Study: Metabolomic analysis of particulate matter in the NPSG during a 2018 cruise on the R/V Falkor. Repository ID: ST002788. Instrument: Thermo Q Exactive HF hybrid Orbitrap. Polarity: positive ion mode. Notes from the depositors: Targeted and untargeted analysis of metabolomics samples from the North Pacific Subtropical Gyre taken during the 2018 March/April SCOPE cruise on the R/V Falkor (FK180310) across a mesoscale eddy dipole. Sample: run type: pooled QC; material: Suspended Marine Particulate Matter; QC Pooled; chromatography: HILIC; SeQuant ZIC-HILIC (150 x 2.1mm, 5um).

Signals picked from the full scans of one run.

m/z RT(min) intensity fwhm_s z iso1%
113.108 2.56 4.9e5 4 - -
114.067 2.56 4.7e5 4 - -
163.098 2.56 4.4e5 4 - -
166.098 2.56 4.2e5 4 - -
152.082 2.56 4.1e5 4 - -
193.109 2.56 4.0e5 4 - -
208.120 2.56 3.9e5 4 - -
100.051 2.56 3.6e5 5 - -
103.087 2.56 3.5e5 4 - -
137.082 2.56 3.5e5 4 - -
222.135 2.56 3.4e5 4 - -
99.092 2.56 3.0e5 4 - -
207.124 2.56 3.0e5 5 - -
149.082 2.56 2.9e5 5 - -
179.093 2.56 2.9e5 6 - -
153.077 2.56 2.8e5 4 - -
177.114 2.56 2.8e5 4 - -
236.151 2.56 2.7e5 6 - -
138.066 2.56 2.7e5 4 - -
123.067 2.56 2.7e5 6 - -
111.092 2.75 9.8e5 4 - -
126.103 2.75 4.1e5 4 - -
112.087 2.75 3.8e5 4 - -
153.113 2.75 3.4e5 6 - -
87.092 2.95 8.0e5 4 - -
111.092 2.95 7.4e5 5 - -
101.071 2.95 6.6e5 4 - -
126.103 2.95 5.7e5 4 - -
85.077 2.95 5.6e5 4 - -
102.067 2.95 4.1e5 4 - -
112.087 2.95 3.9e5 5 - -
128.082 2.95 3.0e5 5 - -
111.092 3.04 1.3e6 5 - -
126.103 3.04 6.0e5 5 - -
112.087 3.04 4.9e5 5 - -
153.114 3.04 4.2e5 6 - -
109.076 3.04 3.9e5 5 - -
151.098 3.04 2.8e5 6 - -
150.103 3.04 2.7e5 5 - -
87.092 3.07 5.1e5 5 - -
84.056 3.07 3.1e5 6 - -
233.915 3.09 1.1e6 21 1 6
144.982 3.13 5.6e6 67 1 4
353.936 3.13 1.5e6 67 - -
235.913 3.13 9.5e5 21 - -
355.934 3.15 7.1e5 66 - -
111.092 3.18 1.2e6 4 - -
126.103 3.18 6.0e5 4 - -
112.087 3.18 5.5e5 4 - -
109.076 3.18 4.1e5 4 - -
87.092 3.18 2.9e5 4 - -
154.098 3.18 2.5e5 4 - -
111.092 3.38 1.3e6 4 - -
112.087 3.38 5.7e5 4 - -
126.103 3.38 5.4e5 4 - -
84.056 3.38 4.9e5 4 - -
122.072 3.38 4.4e5 6 - -
109.076 3.38 4.4e5 6 - -
87.092 3.38 4.2e5 4 - -
151.098 3.38 4.0e5 4 - -
101.071 3.38 3.8e5 4 - -
150.103 3.38 3.1e5 4 - -
85.077 3.38 3.1e5 4 - -
128.082 3.38 2.9e5 4 - -
154.098 3.38 2.9e5 4 - -
136.087 3.38 2.5e5 6 - -
153.074 3.39 7.0e5 18 1 8
171.084 3.41 1.0e6 17 1 7
150.113 3.41 3.0e5 24 - -
121.040 3.52 3.5e5 23 - -
139.050 3.52 2.6e5 25 - -
124.039 3.72 5.8e5 21 1 8
122.097 3.78 2.5e6 609 - -
265.004 3.84 8.9e5 542 - -
268.104 3.95 1.6e6 24 1 11
111.092 3.96 4.4e5 6 - -
84.056 3.96 3.8e5 4 - -
112.087 3.96 2.7e5 5 - -
273.089 3.96 2.7e5 22 - -
87.092 3.96 2.5e5 4 - -
87.092 4.15 4.4e5 4 - -
101.071 4.15 3.7e5 4 - -
85.077 4.15 3.4e5 5 - -
126.103 4.15 3.4e5 4 - -
137.059 4.18 2.8e5 19 - -
138.056 4.22 1.9e7 19 1 6
136.062 4.24 2.6e6 18 1 5
388.037 4.24 4.1e5 18 - -
139.053 4.24 2.6e5 15 - -
111.092 4.25 1.5e6 4 - -
126.103 4.25 6.8e5 7 - -
97.077 4.25 6.0e5 4 - -
112.087 4.25 6.0e5 4 - -
109.076 4.25 4.9e5 4 - -
140.082 4.25 3.1e5 4 - -
87.092 4.25 2.7e5 4 - -
151.098 4.25 2.7e5 4 - -
150.103 4.25 2.5e5 4 - -
87.092 4.35 5.4e5 4 - -
101.071 4.35 4.5e5 4 - -
